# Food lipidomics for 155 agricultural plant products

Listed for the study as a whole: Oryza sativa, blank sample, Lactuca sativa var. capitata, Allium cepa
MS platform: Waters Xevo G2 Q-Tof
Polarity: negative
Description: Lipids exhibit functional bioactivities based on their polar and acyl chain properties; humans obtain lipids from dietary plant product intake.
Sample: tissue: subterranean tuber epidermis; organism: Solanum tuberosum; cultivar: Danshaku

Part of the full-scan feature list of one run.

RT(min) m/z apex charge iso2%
5.63 219.848 3.4e2 - -
5.63 673.482 3.3e2 - -
5.63 699.495 2.9e2 - -
5.63 299.204 4.4e2 - -
5.63 885.668 3.5e2 - -
5.65 844.637 5.1e2 - -
5.67 895.679 5.3e2 - -
5.67 885.653 3.9e2 - -
5.67 714.621 1.2e2 - -
5.67 139.010 1.2e2 - -
5.68 778.582 5.5e2 - -
5.68 670.453 4.9e2 - -
5.68 694.458 4.8e2 - -
5.68 896.669 2.5e2 - -
5.68 934.620 1.6e2 - -
5.68 191.019 1.3e2 - -
5.68 784.559 1.1e2 - -
5.69 324.717 1.4e2 - -
5.70 901.677 5.0e2 - -
5.70 696.624 4.3e2 - -
5.70 921.675 2.3e2 - -
5.70 133.044 1.6e2 - -
5.71 888.663 2.0e2 - -
5.71 766.654 1.5e2 - -
5.72 159.979 3.2e2 - -
5.72 187.944 1.6e2 - -
5.72 197.813 3.3e2 - -
5.72 745.627 3.2e2 - -
5.72 130.041 2.6e2 - -
5.72 832.634 2.2e2 - -
5.72 764.664 2.1e2 - -
5.72 770.638 1.9e2 - -
5.72 199.807 1.7e2 - -
5.72 831.642 3.3e2 - -
5.73 615.469 4.7e2 - -
5.73 1025.740 3.9e2 1 -
5.73 887.667 3.7e2 - -
5.73 978.743 2.7e2 - -
5.73 794.619 1.4e2 - -
5.73 842.621 2.8e2 - -
5.73 673.474 2.5e2 - -
5.73 107.029 2.1e2 - -
5.73 857.634 1.4e2 - -
5.74 221.845 5.2e2 - -
5.74 909.682 1.8e2 - -
5.74 898.655 5.0e2 - -
5.74 544.447 4.1e2 - -
5.74 1115.749 3.7e2 - -
5.74 934.715 3.2e2 - -
5.74 1079.763 1.9e2 - -
5.74 700.515 1.3e2 - -
5.74 1081.741 1.2e2 - -
5.75 728.643 4.2e2 - -
5.75 884.617 3.0e2 - -
5.75 787.645 1.6e2 - -
5.75 693.448 5.4e2 - -
5.75 197.807 4.0e2 - -
5.75 758.461 1.8e2 - -
5.75 221.841 1.2e2 - -
5.76 322.719 3.4e2 - -
5.76 869.664 2.4e2 - -
5.76 1114.741 1.7e2 - -
5.76 584.547 5.6e2 - -
5.76 1054.772 2.0e2 - -
5.76 101.935 2.0e2 - -
5.76 919.716 1.4e2 - -
5.76 969.675 1.3e2 - -
5.77 130.042 3.9e2 - -
5.77 1030.656 3.5e2 - -
5.77 908.679 4.2e2 - -
5.77 696.468 3.4e2 - -
5.77 870.719 3.1e2 - -
5.77 320.721 2.7e2 - -
5.77 630.558 1.4e2 - -
5.77 128.031 3.0e2 - -
5.77 697.480 3.0e2 - -
5.77 859.612 1.4e2 - -
5.77 137.034 1.3e2 - -
5.77 833.623 1.2e2 - -
5.78 1065.702 2.9e2 - -
5.78 744.609 1.3e2 - -
5.78 907.679 5.4e2 - -
5.78 1090.736 3.4e2 - -
5.78 922.585 3.0e2 - -
5.79 195.811 3.5e2 - -
5.79 1064.719 2.0e2 - -
5.79 322.712 2.0e2 - -
5.79 670.448 1.7e2 - -
5.79 601.490 1.3e2 - -
5.79 672.462 4.6e2 - -
5.79 869.648 4.3e2 - -
5.79 146.966 3.0e2 - -
5.79 182.842 1.4e2 - -
5.81 885.651 2.6e2 - -
5.81 699.505 2.4e2 - -
5.82 691.446 2.3e2 - -
5.82 872.592 2.0e2 - -
5.82 1002.749 1.9e2 - -
5.82 861.635 1.8e2 - -
5.82 409.411 2.7e2 - -
5.82 159.980 1.5e2 - -
5.82 858.885 1.3e2 - -
5.83 560.460 5.2e2 - -
5.83 898.646 4.3e2 1 -
5.85 696.480 2.8e2 - -
5.86 870.634 4.5e2 - -
5.86 718.608 3.5e2 - -
5.86 821.629 2.4e2 - -
5.87 842.623 3.2e2 - -
5.87 1370.156 1.7e2 - -
5.87 720.610 1.4e2 - -
5.89 142.880 3.7e2 - -
5.89 915.681 3.4e2 - -
5.90 109.037 3.5e2 - -
5.90 583.475 3.0e2 - -
5.90 682.639 2.8e2 1 -
5.91 851.615 2.3e2 - -
5.91 106.042 2.0e2 - -
5.93 528.453 5.0e2 - -
5.93 322.720 4.7e2 - -
5.93 664.634 1.8e2 - -
5.94 299.202 5.4e2 - -
5.94 855.633 2.4e2 - -
5.94 701.605 1.4e2 - -
5.95 694.637 5.4e2 - -
5.95 888.671 4.1e2 1 -
5.95 730.619 3.8e2 - -
5.95 899.680 2.9e2 - -
5.95 144.888 1.4e2 - -
5.96 727.629 5.3e2 - -
5.96 758.635 4.9e2 - -
5.96 732.614 2.5e2 - -
5.96 902.671 2.0e2 - -
5.96 130.042 1.8e2 - -
5.96 702.596 1.5e2 - -
5.96 286.756 1.4e2 - -
5.96 629.480 1.1e2 - -
5.97 757.634 5.1e2 - -
5.97 889.650 2.1e2 - -
5.98 320.716 4.4e2 - -
5.98 142.881 2.9e2 - -
5.98 699.500 1.2e2 - -
5.98 136.053 1.1e2 - -
5.99 199.805 2.0e2 - -
5.99 544.484 2.2e2 - -
5.99 1138.763 2.1e2 - -
5.99 157.933 1.8e2 - -
6.00 669.450 4.3e2 - -
6.00 839.632 3.0e2 - -
6.00 1117.767 1.3e2 - -
6.00 693.454 5.3e2 - -
6.00 696.473 4.9e2 - -
6.00 876.649 4.7e2 - -
6.00 299.208 4.5e2 - -
6.00 144.881 3.3e2 - -
6.00 838.650 2.6e2 - -
6.00 1112.724 2.4e2 - -
6.00 597.494 2.3e2 - -
6.00 195.809 1.7e2 - -
6.00 156.056 1.1e2 - -
6.01 195.815 3.5e2 - -
6.01 1151.711 1.8e2 - -
6.01 299.201 3.9e2 - -
6.01 902.672 3.2e2 - -
6.01 598.574 2.0e2 - -
6.01 119.026 1.1e2 - -
6.02 672.473 3.9e2 - -
6.02 1087.749 3.0e2 - -
6.02 930.734 1.8e2 - -
6.02 1139.716 1.7e2 - -
6.02 870.621 1.6e2 - -
6.02 134.892 1.5e2 - -
6.02 694.452 2.8e2 - -
6.02 748.339 2.2e2 - -
6.02 191.021 4.4e2 - -
6.02 669.469 3.8e2 - -
6.02 746.331 3.5e2 - -
6.02 861.688 1.5e2 - -
6.03 901.676 4.7e2 - -
6.03 1056.792 3.4e2 - -
6.03 838.621 2.2e2 - -
6.03 895.655 1.6e2 - -
6.03 300.204 1.1e2 - -
6.04 828.652 5.4e2 - -
6.04 924.609 3.4e2 - -
6.04 139.008 1.4e2 - -
6.05 851.616 3.4e2 - -
6.07 899.659 4.6e2 - -
6.07 911.671 2.8e2 - -
6.07 142.885 2.6e2 - -
6.07 121.039 2.4e2 - -
6.07 894.616 2.2e2 - -
6.07 136.054 1.5e2 - -
6.08 180.839 5.4e2 - -
6.08 299.204 5.0e2 - -
6.08 438.448 3.3e2 - -
6.08 197.812 2.1e2 - -
6.08 1237.090 1.9e2 - -
6.08 910.693 1.8e2 - -
6.09 887.663 1.8e2 - -
